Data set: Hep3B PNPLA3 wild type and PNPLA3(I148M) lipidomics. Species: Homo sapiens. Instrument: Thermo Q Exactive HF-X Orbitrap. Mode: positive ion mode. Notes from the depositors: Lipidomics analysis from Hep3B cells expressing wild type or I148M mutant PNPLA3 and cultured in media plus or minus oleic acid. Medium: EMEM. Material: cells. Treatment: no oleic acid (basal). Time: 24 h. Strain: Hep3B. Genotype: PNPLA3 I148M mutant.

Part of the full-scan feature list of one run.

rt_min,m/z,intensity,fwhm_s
10.12,803.037,1.6e6,12
10.12,870.523,1.4e6,13
10.13,882.598,3.3e6,12
10.13,775.210,2.8e6,9
10.13,836.545,2.4e6,12
10.13,780.162,1.9e6,11
10.13,791.544,1.9e6,11
10.13,1529.073,1.3e6,16
10.15,1537.104,2.2e6,13
10.15,521.513,1.3e6,8
10.15,409.754,1.3e6,11
10.15,864.508,1.1e6,15
10.15,1182.322,1.1e6,6
10.15,781.959,1.0e6,12
10.16,1041.701,3.7e6,7
10.16,1498.088,3.1e6,8
10.16,1512.090,1.3e6,11
10.16,1804.221,8.5e5,9
10.17,1556.076,1.0e6,8
10.17,1541.060,1.0e6,8
10.17,302.792,7.8e5,16
10.17,201.643,6.5e5,11
10.19,1586.116,4.4e6,10
10.19,1046.658,2.5e6,8
10.19,520.508,2.5e6,8
10.19,1006.669,2.5e6,6
10.19,780.967,1.5e6,13
10.19,837.544,1.2e6,12
10.19,724.201,8.0e5,21
10.21,723.515,1.5e6,9
10.21,844.527,1.2e6,15
10.21,201.639,7.2e5,7
10.22,814.559,2.3e6,5
10.22,227.070,9.0e5,258
10.22,702.651,7.0e5,4
10.25,806.658,1.8e6,5
10.25,787.530,1.4e6,4
10.25,524.504,1.1e6,7
10.25,1524.099,1.0e6,14
10.25,760.576,9.6e5,32
10.25,699.605,7.6e5,7
10.26,1544.069,5.4e6,13
10.26,810.581,1.6e6,12
10.26,799.915,1.3e6,15
10.26,813.306,1.2e6,12
10.26,1498.994,9.2e5,4
10.26,733.667,7.5e5,5
10.26,800.907,7.2e5,7
10.26,712.942,7.0e5,12
10.26,745.422,6.5e5,5
10.26,814.321,6.3e5,5
10.28,840.576,5.6e6,5
10.28,760.487,4.9e6,7
10.28,664.526,2.2e6,17
10.28,1487.028,1.8e6,7
10.28,570.547,1.7e6,6
10.28,732.673,1.7e6,8
10.28,744.410,1.6e6,6
10.28,1468.040,1.6e6,8
10.28,823.549,1.2e6,7
10.28,776.460,1.1e6,7
10.29,1494.054,2.7e6,9
10.29,341.305,2.4e6,6
10.29,1456.038,2.2e6,8
10.29,214.456,2.1e6,22
10.29,847.603,1.5e6,4
10.31,385.273,2.7e6,6
10.31,866.590,2.3e6,11
10.31,577.518,9.9e5,10
10.31,1548.089,8.9e5,10
10.31,762.670,8.5e5,22
10.31,1484.062,7.6e5,17
10.32,1570.086,1.7e6,12
10.32,1532.081,1.2e6,20
10.32,758.381,1.1e6,8
10.32,367.321,9.3e5,8
10.32,759.374,6.1e5,7
10.32,723.573,5.9e5,14
10.34,676.491,2.6e6,10
10.35,1546.078,3.8e6,13
10.35,1482.052,2.2e6,13
10.35,770.738,1.0e6,10
10.35,696.495,7.4e5,7
10.37,601.519,7.3e6,7
10.37,878.574,5.8e6,6
10.37,1521.071,2.9e6,13
10.37,861.548,2.4e6,6
10.37,771.516,1.6e6,12
10.37,684.611,9.6e5,18
10.37,756.616,8.6e5,8
10.38,786.502,6.1e6,8
10.38,1513.043,2.5e6,8
10.38,1550.016,6.1e5,5
10.40,688.491,2.1e6,10
10.40,1547.082,1.6e6,14
10.40,1508.070,1.2e6,9
10.40,386.341,7.0e5,13
10.40,802.473,6.6e5,3
10.40,659.512,6.4e5,12
10.41,1539.061,3.0e6,8
10.41,822.528,2.7e6,10
10.41,748.548,8.3e5,10
10.43,691.573,9.2e5,9
10.43,313.321,6.7e5,12
10.43,826.602,6.7e5,13
10.44,702.651,6.5e6,15
10.44,625.519,6.3e6,7
10.44,492.477,3.8e6,8
10.44,510.488,3.5e6,7
10.44,885.548,2.4e6,7
10.44,716.568,2.4e6,9
10.44,734.533,1.9e6,8
10.44,887.562,1.6e6,9
10.44,1650.069,6.7e5,4
10.46,904.589,4.4e6,10
10.46,627.534,3.7e6,9
10.46,729.661,3.5e6,13
10.46,573.488,1.2e6,7
10.46,727.670,1.0e6,14
10.46,738.545,8.6e5,6
10.46,384.326,8.4e5,13
10.46,468.389,6.4e5,18
10.47,862.625,6.4e6,9
10.47,797.530,5.7e6,10
10.47,707.605,3.2e6,14
10.47,884.608,2.0e6,7
10.47,698.556,1.7e6,9
10.47,603.533,1.6e6,13
10.47,532.470,1.5e6,7
10.47,584.473,1.3e6,27
10.47,1531.098,1.1e6,15
10.47,817.554,9.8e5,8
10.47,1556.096,8.8e5,9
10.47,311.258,6.1e5,11
10.49,1050.694,8.7e5,9
10.49,520.509,7.7e5,7
10.49,844.614,7.6e5,12
10.49,868.606,6.9e5,9
10.50,755.556,1.7e6,7
10.50,699.604,1.0e6,15
10.50,688.521,9.1e5,28
10.50,722.570,8.3e5,12
10.50,1493.078,6.8e5,11
10.50,265.253,6.5e5,11
10.50,1505.082,5.7e5,4
10.52,778.535,7.2e6,19
10.52,666.659,4.7e6,13
10.52,816.550,1.6e6,10
10.52,791.542,1.2e6,13
10.52,859.604,1.2e6,9
10.52,756.474,1.1e6,18
10.52,813.498,9.1e5,7
10.52,745.656,8.8e5,15
10.52,734.567,8.7e5,13
10.52,1567.115,8.4e5,7
10.52,800.591,7.6e5,6
10.52,723.603,7.4e5,11
10.52,1519.090,7.1e5,9
10.52,527.434,6.6e5,9
10.52,615.486,5.9e5,13
10.53,690.542,1.2e6,14
10.53,663.639,7.7e5,8
10.53,729.523,6.9e5,9
10.53,835.590,6.7e5,12
10.53,741.560,5.8e5,4
10.53,820.518,5.6e5,9
10.53,607.391,5.6e5,11
10.55,599.503,9.3e5,16
10.55,246.101,6.3e5,9
10.55,571.461,6.3e5,22
10.56,1500.099,1.4e6,9
10.58,890.575,4.5e6,5
10.58,613.519,3.5e6,5
10.58,1478.117,3.4e6,7
10.58,742.530,2.4e6,13
10.58,790.537,2.2e6,17
10.58,808.510,8.4e5,7
10.59,748.511,2.9e6,14
10.59,1433.104,2.4e6,7
10.59,611.503,1.5e6,6
10.59,1444.097,1.1e6,5
10.59,740.557,8.6e5,10
10.59,639.533,7.6e5,10
10.59,728.567,6.7e5,7
10.60,1455.089,2.2e6,7
10.60,1460.126,2.1e6,8
10.60,916.590,1.3e6,7
10.60,873.550,1.2e6,6
10.60,391.777,1.2e6,9
10.60,1483.118,1.2e6,7
10.60,1066.348,1.1e6,6
10.60,644.494,9.7e5,20
10.62,703.933,1.5e6,6
10.62,1076.841,1.2e6,5
10.62,711.089,8.9e5,6
10.62,743.534,8.0e5,12
10.63,709.057,5.8e6,9
10.63,698.154,5.7e6,9
10.63,1428.123,2.8e6,7
10.63,699.146,2.5e6,10
